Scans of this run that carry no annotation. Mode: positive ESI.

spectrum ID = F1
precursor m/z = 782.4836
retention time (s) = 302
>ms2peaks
442.2254;10000
782.4826;9980
386.2343;5254
642.4515;5122
368.2199;3325
686.4452;3193
660.4597;2832
443.2264;2825
137.0576;2651
704.4536;2603
722.4614;2471
454.2182;2463
191.1813;2324
705.4527;2123
668.4338;2032
723.4691;1886
123.0413;1816
181.0817;1788

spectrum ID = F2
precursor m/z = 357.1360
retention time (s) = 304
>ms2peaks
357.1334;10000
327.0867;9502
123.0785;1737
328.0887;1708
301.0701;1211
342.1093;1203
341.1034;661
313.0699;640
111.0789;636
209.0781;616
135.1172;599
315.0818;534
165.0887;517
109.0997;505
115.0739;472
149.0939;468
300.0623;464

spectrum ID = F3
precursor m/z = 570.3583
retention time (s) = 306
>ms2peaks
482.2683;10000
483.2766;7822
262.1586;7495
123.0403;2803
484.2791;2793
263.1610;2639
468.2541;2444
194.0949;2319
237.1111;2319
552.3556;1985
193.0859;1688
195.0982;1650
251.0901;1487
137.0578;1464
209.0836;1393
181.0823;1323
325.1610;1300
295.1122;1136

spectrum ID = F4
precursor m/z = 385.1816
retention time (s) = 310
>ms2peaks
150.0538;10000
106.0639;3420
123.0406;1581
255.1195;1346
132.0441;1056
324.3226;785
121.0623;604
183.0642;596
197.0767;573
97.0616;555
137.0560;551
121.0995;502
161.1292;479
95.0838;471
311.1607;457
195.1023;419

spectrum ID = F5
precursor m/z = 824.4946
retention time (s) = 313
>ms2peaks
368.2215;10000
824.4947;7754
454.2240;5562
686.4412;5054
424.2145;4961
642.4493;3892
380.2221;3835
640.4355;3674
668.4311;3528
410.2321;3455
643.4571;3071
687.4462;2854
484.2318;2681
704.4542;2468
764.4730;2024
669.4337;1929
191.1805;1826
369.2245;1720

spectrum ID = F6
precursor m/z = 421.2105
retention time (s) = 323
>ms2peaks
421.2119;10000
150.0528;3181
151.0601;1455
419.3098;1130
419.2826;900
107.0672;880
419.1985;730
115.0724;685
237.1108;605
365.1508;605
291.2277;595
193.0826;590
123.0808;560
106.0632;525
277.1364;480
177.0861;450
123.0393;430
95.0880;425

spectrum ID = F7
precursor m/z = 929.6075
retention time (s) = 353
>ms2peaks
476.2989;10000
474.2846;7695
123.0391;3115
475.2824;2573
543.3408;2440
477.3074;2273
137.0564;1948
209.0804;1832
195.1011;1798
459.2180;1515
193.0804;1282
181.0816;1274
511.2543;1274
211.0921;1149
499.2543;1107
483.2498;1091
455.2318;1066
385.1909;1049

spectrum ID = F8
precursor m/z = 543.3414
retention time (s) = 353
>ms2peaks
407.2398;10000
543.3411;3362
408.2462;3330
123.0401;1780
181.0829;1637
209.0782;1198
237.1080;980
271.1131;963
137.0572;850
329.1621;792
139.0721;770
197.0772;770
283.1158;750
267.1165;716
97.0637;670
279.1548;662
295.1522;632
223.0954;624

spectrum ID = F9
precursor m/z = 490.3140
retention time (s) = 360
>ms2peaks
490.3146;10000
488.2984;2734
487.3589;1079
434.2522;994
488.3672;593
432.2335;367
209.0791;337
123.0792;291
289.1071;275
431.3504;247
123.0407;214
197.0816;199
115.0751;185
277.1439;185
255.1229;181
429.3318;179
251.1265;175
121.0618;171

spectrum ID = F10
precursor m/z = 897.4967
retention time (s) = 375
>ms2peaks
897.4991;10000
753.4229;527
754.4183;283
835.4982;228
123.0400;174
621.3616;153
329.2044;131
641.3301;123
183.0630;119
197.0748;112
329.1523;103
193.1199;99
755.4347;88
221.1160;87
267.1196;85
211.0930;84
449.2516;81
395.2059;79

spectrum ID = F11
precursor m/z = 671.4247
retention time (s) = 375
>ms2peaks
671.4237;10000
407.2400;4470
360.2136;4468
408.2435;1168
361.2183;898
615.3610;461
123.0405;270
151.0732;268
137.0560;188
616.3668;184

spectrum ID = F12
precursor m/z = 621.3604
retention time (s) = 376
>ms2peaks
621.3615;10000
521.3078;654
519.2939;281
565.2993;240
619.4457;208
540.0039;202
123.0408;197
618.3584;169
477.9884;126
522.3122;116
209.0772;109
237.1127;106
566.2977;106
137.0573;88
558.0125;86
619.3616;86
393.9672;84
618.4347;79

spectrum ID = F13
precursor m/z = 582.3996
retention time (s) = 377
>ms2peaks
232.1325;10000
276.1222;7959
230.1170;7798
322.1278;5483
304.1170;4414
294.1327;3088
204.1373;2661
248.1281;2268
169.0490;1947
202.1219;1874
258.1118;1674
233.1359;1569
277.1261;1469
260.1267;1414
231.1196;1278
323.1321;1067
378.1915;907
278.1360;875

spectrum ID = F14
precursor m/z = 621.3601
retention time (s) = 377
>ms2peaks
621.3614;10000
123.0413;915
540.0021;856
619.4420;767
323.1509;592
521.3047;511
519.2988;437
137.0585;413
197.0760;350
181.0830;349
113.0590;345
329.1610;330
165.0515;312
193.0828;310
558.0142;306
209.0758;284
195.0984;271
349.1944;269

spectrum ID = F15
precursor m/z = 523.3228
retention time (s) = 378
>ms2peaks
523.3241;10000
521.3085;6040
465.2465;748
467.2611;494
209.0789;292
279.1196;287
221.1148;253
466.2525;248
223.0921;244

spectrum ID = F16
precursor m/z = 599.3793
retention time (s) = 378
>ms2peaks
232.1320;10000
322.1273;8760
548.3185;8564
276.1240;7524
230.1165;6885
546.3042;6587
294.1342;4126
304.1172;3799
123.0416;2603
204.1400;2566
169.0480;2412
378.1926;2362
248.1279;2327
277.1276;2003
302.1033;1985
295.1499;1971
390.2239;1963
260.1304;1958

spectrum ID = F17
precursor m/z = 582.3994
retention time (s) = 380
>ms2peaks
230.1173;10000
276.1216;5532
179.0331;2683
302.1023;2188
274.1088;1670
231.1202;1649
237.1100;1300
123.0412;1265
232.1315;1223
206.0815;1184
322.1307;1125
332.1849;1073
304.1182;1055
320.1124;990
323.1478;983
376.1792;972
277.1268;925
193.0823;908

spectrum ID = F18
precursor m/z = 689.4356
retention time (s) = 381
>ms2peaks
689.4354;10000
255.1190;1125
279.1024;894
686.4417;862
381.1806;793
353.1779;746
181.0826;729
209.0791;728
267.1212;721
633.3689;719
137.0568;700
307.0961;681
123.0399;670
197.0777;613
329.1622;584
385.1836;578
251.1053;544
311.1502;527

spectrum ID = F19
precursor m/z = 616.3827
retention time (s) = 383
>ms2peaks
616.3824;10000
560.3201;894
561.3212;339
562.3302;296
123.0410;145
486.2462;121
255.1212;120
181.0838;112
197.0782;111
504.2571;104
313.1620;91
209.0801;87
195.0969;84
295.1526;83
121.0641;82
246.1480;81
563.3416;79
223.0893;70

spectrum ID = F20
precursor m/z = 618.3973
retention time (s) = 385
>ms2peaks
618.3968;10000
616.3834;3701
562.3325;656
560.3214;438
123.0412;375
329.1548;351
197.0799;289
181.0825;287
615.4581;281
313.1626;264
209.0795;229
540.0052;218
563.3409;212
369.1695;196
223.0941;180
211.0898;178
239.0890;151

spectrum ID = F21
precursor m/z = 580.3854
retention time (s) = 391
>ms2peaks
580.3853;10000
404.2438;2942
302.1747;2125
478.3165;2039
362.2332;1521
330.1705;1471
348.1816;1137
524.3236;885
376.2481;742
479.3196;709
405.2468;681
228.1007;597
246.1142;546
303.1786;511
422.2565;509
202.1214;481
274.1053;456
276.1948;390

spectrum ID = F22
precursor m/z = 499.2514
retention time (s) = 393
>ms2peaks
123.0405;10000
137.0571;7803
237.1099;7803
295.1537;6855
181.0829;5986
179.0683;5830
193.0826;5620
209.0768;5303
197.0777;4321
267.1228;4238
195.0982;3931
255.1185;3875
499.2546;3735
221.1116;3594
253.1041;3469
293.1394;2769
251.0900;2700
309.1693;2644

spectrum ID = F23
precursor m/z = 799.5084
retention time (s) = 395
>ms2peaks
799.5087;10000
407.2407;2349
488.2981;1771
663.4088;1680
279.1572;1394
664.4124;683
489.2988;518
408.2444;495
360.2133;328
280.1593;223
219.1230;218
123.0414;200
197.0794;198
181.0829;189
237.1089;179
195.0987;173
151.0716;173
665.4097;169

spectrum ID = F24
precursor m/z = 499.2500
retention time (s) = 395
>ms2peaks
123.0402;10000
237.1090;4893
121.0618;4468
181.0828;4170
137.0555;3721
197.0788;3455
209.0786;3037
255.1188;2981
235.1299;2856
367.1732;2556
369.1872;2534
193.0832;2384
195.0977;2274
295.1526;2030
223.0936;1975
179.0669;1873
221.1113;1809
253.1066;1660

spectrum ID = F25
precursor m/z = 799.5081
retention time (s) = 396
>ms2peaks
799.5089;10000
407.2407;3884
488.2984;3411
663.4099;1212
408.2450;820
489.3022;767
664.4110;488
279.1562;487
151.0710;382
219.1226;308
123.0403;188
237.1086;166

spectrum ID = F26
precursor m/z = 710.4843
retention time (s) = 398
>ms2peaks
376.1393;10000
330.1336;9980
284.1283;7578
302.1384;6973
348.1442;6421
286.1429;4495
386.1955;4307
404.2077;2878
358.1291;2771
312.1227;2468
314.1371;2343
394.1499;2219
358.2021;1990
377.1410;1982
332.1478;1965
331.1363;1808
256.1330;1783
349.1475;1582

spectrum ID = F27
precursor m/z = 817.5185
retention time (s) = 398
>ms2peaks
817.5195;10000
732.4611;314
761.4576;298
209.0774;195
123.0410;176
645.4165;147
762.4547;137
733.4694;130
195.0989;107
237.1100;98
137.0562;90
255.1167;86
397.1916;75
383.2015;71
674.4112;69
223.0941;68
183.0654;67
399.1993;67

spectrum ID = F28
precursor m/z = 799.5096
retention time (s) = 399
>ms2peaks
799.5115;10000
407.2395;6509
578.3491;4229
488.2954;2998
237.1099;2134
503.2680;2083
197.0756;1992
181.0828;1884
209.0783;1801
525.4246;1793
663.4122;1698
579.3560;1691
123.0408;1672
577.3453;1639
253.1049;1633
439.1916;1614
652.4280;1582
137.0580;1538

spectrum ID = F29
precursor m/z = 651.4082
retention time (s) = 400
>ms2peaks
651.4082;10000
649.3928;4050
595.3448;582
279.1564;395
593.3304;362
596.3534;193

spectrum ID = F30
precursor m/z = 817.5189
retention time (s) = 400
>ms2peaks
817.5207;10000
123.0401;475
237.1091;376
814.5267;367
223.0930;354
209.0806;320
137.0559;309
255.1212;286
181.0836;281
761.4550;281
815.5361;237
197.0808;224
441.2158;212
399.2015;207
443.2263;206
283.1129;203
251.1229;193
351.1748;174

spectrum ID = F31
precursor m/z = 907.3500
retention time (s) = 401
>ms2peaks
907.3526;10000
137.0553;7459
123.0417;6755
181.0833;6327
651.4069;6231
197.0759;5746
652.4110;5000
407.2462;4701
209.0772;4459
488.2969;4197
195.0985;4048
223.0943;3825
904.5323;3806
253.1029;3749
251.1253;3583
471.2234;3285
311.1458;3265
237.1076;3228

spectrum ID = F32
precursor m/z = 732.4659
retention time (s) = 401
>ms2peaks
732.4659;10000
730.4507;3333
123.0407;492
676.4014;446
255.1210;383
181.0833;330
137.0570;282
677.4064;257
674.3845;251
195.1006;248
223.0947;247
385.1813;189
253.1065;185
211.0931;184
329.1568;177
209.0782;174
237.1085;159
341.1597;156

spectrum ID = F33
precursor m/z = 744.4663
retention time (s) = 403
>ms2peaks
744.4660;10000
688.4034;500
690.4168;433
689.4059;201
691.4214;145
123.0400;123
209.0783;83
255.1198;77
614.3275;76
193.0822;70
195.0982;59
632.3348;59
181.0819;56
385.1883;55
137.0552;53
197.0796;52

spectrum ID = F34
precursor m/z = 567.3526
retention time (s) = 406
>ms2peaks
215.0685;10000
289.1426;8872
187.0744;8374
233.0800;7559
317.1384;4705
261.0759;4080
123.0408;3911
181.0828;3569
209.0808;3279
243.0664;3245
267.1205;3069
216.0746;3020
279.1169;2620
279.0848;2502
193.0833;2452
391.2124;2452
197.0754;2402
137.0552;2368

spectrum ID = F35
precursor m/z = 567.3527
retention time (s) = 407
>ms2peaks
289.1439;10000
215.0706;8940
187.0743;6191
233.0808;5352
317.1382;5200
209.0775;4651
237.1067;3708
261.1461;3691
323.1472;3633
261.0734;3242
137.0545;3174
325.1595;3018
216.0729;2949
295.1480;2908
195.0968;2849
123.0388;2842
235.0955;2576
211.0934;2566

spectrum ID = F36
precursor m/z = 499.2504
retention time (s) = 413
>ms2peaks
123.0410;10000
181.0823;6426
237.1099;5171
195.0990;4624
255.1206;3506
295.1493;3184
197.0781;3083
209.0750;3020
223.0948;2839
179.0657;2700
137.0572;2651
193.0834;2590
369.1895;2551
121.0611;2222
497.2705;2081
164.0806;2026
163.0716;1971
251.1244;1941

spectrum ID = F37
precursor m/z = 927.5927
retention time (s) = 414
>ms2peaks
927.5921;10000
616.3817;1740
407.2405;1365
219.1226;549
617.3853;541
279.1566;417
408.2424;341
663.4093;317
266.1494;278
347.2047;263
151.0715;222
664.4084;139
618.3861;139
123.0409;136
501.2212;131
176.0678;125
267.1508;123
197.0775;122

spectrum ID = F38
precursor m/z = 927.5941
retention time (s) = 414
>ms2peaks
927.5933;10000
407.2414;2269
616.3842;1654
266.1467;518
617.3827;493
663.4094;481
279.1573;457
408.2411;396
219.1261;375
123.0405;268
347.2034;261
151.0725;230
488.2996;211
197.0789;209
664.4072;204
137.0585;184
360.2127;180
209.0780;150

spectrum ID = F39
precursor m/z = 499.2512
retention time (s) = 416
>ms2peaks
123.0410;10000
195.0992;4895
181.0833;4270
137.0561;3848
237.1102;3599
253.1060;3325
209.0777;3232
223.0948;3123
183.0631;3069
251.1253;2927
309.1646;2888
255.1223;2710
179.0675;2678
121.0604;2632
267.1190;2607
311.1423;2201
177.0888;2186
179.1026;2139

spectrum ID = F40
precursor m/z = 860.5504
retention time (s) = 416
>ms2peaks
860.5500;10000
858.5339;914
804.4867;275
805.4904;135

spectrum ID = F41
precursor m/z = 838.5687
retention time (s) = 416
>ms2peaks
402.1550;10000
384.1443;5767
458.2171;4512
448.1596;4397
356.1496;4067
420.1650;3721
514.2795;3318
504.2232;2430
374.1601;2399
338.1386;2383
430.1482;2272
403.1553;2181
440.2050;2104
459.2205;1528
476.2272;1399
385.1478;1310
449.1640;1294
515.2825;1268

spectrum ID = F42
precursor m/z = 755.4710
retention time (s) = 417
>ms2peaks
755.4713;10000
699.4125;479
209.0790;284
700.4104;233
137.0555;230
237.1108;219
253.1038;215
753.4572;195
123.0414;183
281.1325;167
179.0711;159
265.1055;158
295.1499;155
255.1189;151
251.1250;148
385.1831;147
197.0778;136
181.0832;134

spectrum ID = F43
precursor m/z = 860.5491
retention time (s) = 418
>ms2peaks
860.5482;10000
858.5336;4412
804.4869;350

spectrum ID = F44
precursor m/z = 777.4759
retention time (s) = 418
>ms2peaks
777.4757;10000
723.4266;614
721.4099;529
123.0410;323
724.4320;231
195.0968;216
137.0570;215
722.4144;208
181.0831;204
197.0773;201
255.1182;189
193.0809;140
385.1901;137
775.5269;134
774.5108;132
209.0791;125
269.1324;122
183.0637;116

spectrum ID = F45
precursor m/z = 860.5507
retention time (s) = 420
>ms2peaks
860.5507;10000
858.5355;1619
804.4824;282
255.1207;215
805.4958;151
137.0571;145
123.0414;145
385.1812;112
237.1089;110
473.2347;108
181.0821;99
195.0981;98
235.1297;98
253.1015;95
311.1494;95
527.3030;91
443.2179;90
802.4763;88

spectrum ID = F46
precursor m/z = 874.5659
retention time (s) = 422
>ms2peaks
874.5669;10000
872.5516;9512

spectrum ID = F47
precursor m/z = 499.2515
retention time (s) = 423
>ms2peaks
123.0409;10000
237.1100;5947
181.0830;5669
255.1217;4819
197.0779;4565
137.0563;4060
209.0811;3716
267.1202;3191
295.1512;3069
179.0684;2898
253.1044;2822
193.0819;2791
195.0974;2742
238.1151;2544
251.1273;2373
123.0804;2316
221.1175;2307
223.0983;2300

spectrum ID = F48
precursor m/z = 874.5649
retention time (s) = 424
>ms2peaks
874.5641;10000
872.5514;9146

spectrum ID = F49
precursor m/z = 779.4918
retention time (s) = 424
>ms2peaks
779.4927;10000
777.4750;1035
123.0406;266
723.4356;266
724.4300;166
649.3545;149
195.0984;144
197.0775;143
137.0556;127
322.1623;119
237.1088;111
193.0845;104
255.1184;103
223.0934;101
209.0766;100
211.0930;99
403.1919;97
777.3898;97

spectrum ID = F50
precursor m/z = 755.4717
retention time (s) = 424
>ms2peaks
755.4722;10000
699.4095;393
753.4559;316
257.0840;272
123.0415;261
209.0785;184
700.4073;175
197.0770;143
181.0818;140
267.1185;132
255.1196;124
223.0965;122
331.1556;120
137.0575;117
195.0975;116
237.1100;113
295.1494;110
405.2285;109

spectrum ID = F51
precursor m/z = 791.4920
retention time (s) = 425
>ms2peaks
791.4920;10000
735.4293;464
736.4322;169
661.3556;59

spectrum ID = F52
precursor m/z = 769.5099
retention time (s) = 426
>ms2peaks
333.0964;10000
389.1595;7954
315.0858;7017
351.1071;6631
379.1025;6523
445.2220;6089
371.1501;3411
287.0911;3281
361.0911;2324
435.1660;2268
343.1553;2218
269.0803;1953
305.1033;1930
463.2329;1858
446.2258;1631
390.1613;1625
334.1010;1620
289.1068;1488

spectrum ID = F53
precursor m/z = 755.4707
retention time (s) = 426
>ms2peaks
755.4711;10000
699.4070;481
753.4525;397
123.0420;233
237.1098;206
253.1049;202
700.4159;165
267.1184;154
209.0769;152
385.1814;149
235.1297;139
255.1223;133
195.0984;133
181.0848;131
137.0567;115
379.1730;110
329.1582;110
223.0914;109

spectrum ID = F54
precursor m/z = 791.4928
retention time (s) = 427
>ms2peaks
791.4931;10000
735.4286;499
736.4323;216
661.3580;83
679.3669;60
737.4328;57
662.3616;51

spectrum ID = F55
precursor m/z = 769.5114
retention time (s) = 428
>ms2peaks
333.0975;10000
389.1602;7588
269.0818;7275
445.2228;7231
315.0868;6567
343.1543;6343
379.1037;5332
351.1084;5220
287.0906;5161
371.1491;4404
417.2259;4329
767.4733;4226
519.2937;3577
361.0901;2822
435.1636;2722
361.1671;2585
334.1014;2139
289.1056;2106

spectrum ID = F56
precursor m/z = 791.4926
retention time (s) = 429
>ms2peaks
791.4924;10000
735.4290;460
736.4323;204
661.3530;96

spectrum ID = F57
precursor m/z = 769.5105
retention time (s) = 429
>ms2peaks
269.0808;10000
417.2275;5864
343.1540;5581
445.2231;2893
241.0862;2451
371.1486;2424
519.2971;2404
315.1593;2314
491.3005;2239
287.0926;1707
315.0861;1581
270.0838;1538
389.2332;1477
361.1660;1409
418.2307;1404
344.1593;1110
389.1621;1051
333.0962;922

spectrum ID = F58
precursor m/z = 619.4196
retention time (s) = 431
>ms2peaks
619.4222;10000
329.1573;1473
617.4084;1422
123.0406;1392
137.0571;1331
197.0771;1198
255.1198;972
341.1558;934
313.1624;845
209.0792;840
237.1091;794
311.1459;719
617.3151;708
195.0965;660
181.0824;652
563.3540;646
617.3537;638
617.4655;633

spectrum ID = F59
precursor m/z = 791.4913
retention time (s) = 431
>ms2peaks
791.4916;10000
735.4271;579
736.4276;245
137.0553;171
661.3541;161
123.0402;139
193.0828;125
209.0765;123
197.0749;121
181.0820;120
415.1908;98
387.1972;97
195.0968;93
267.1189;87
223.0946;84
255.1184;84
269.1314;75
341.1575;74

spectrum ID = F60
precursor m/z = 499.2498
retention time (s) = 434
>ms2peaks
123.0406;10000
181.0835;9263
197.0770;6265
255.1187;5840
253.1033;5454
237.1115;5347
137.0552;4954
253.1418;4495
209.0762;4443
499.2548;4443
195.0997;4319
497.2648;4121
267.1183;3933
183.0626;3840
309.1682;3601
179.1036;3569
295.1523;3538
223.0950;3330

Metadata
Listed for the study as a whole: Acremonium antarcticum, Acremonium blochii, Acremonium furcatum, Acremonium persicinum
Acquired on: impact HD
Preparation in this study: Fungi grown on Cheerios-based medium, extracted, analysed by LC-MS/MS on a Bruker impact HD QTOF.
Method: LC-MS/MS, Bruker impact HD
Medium: Cheerios-based medium
Project: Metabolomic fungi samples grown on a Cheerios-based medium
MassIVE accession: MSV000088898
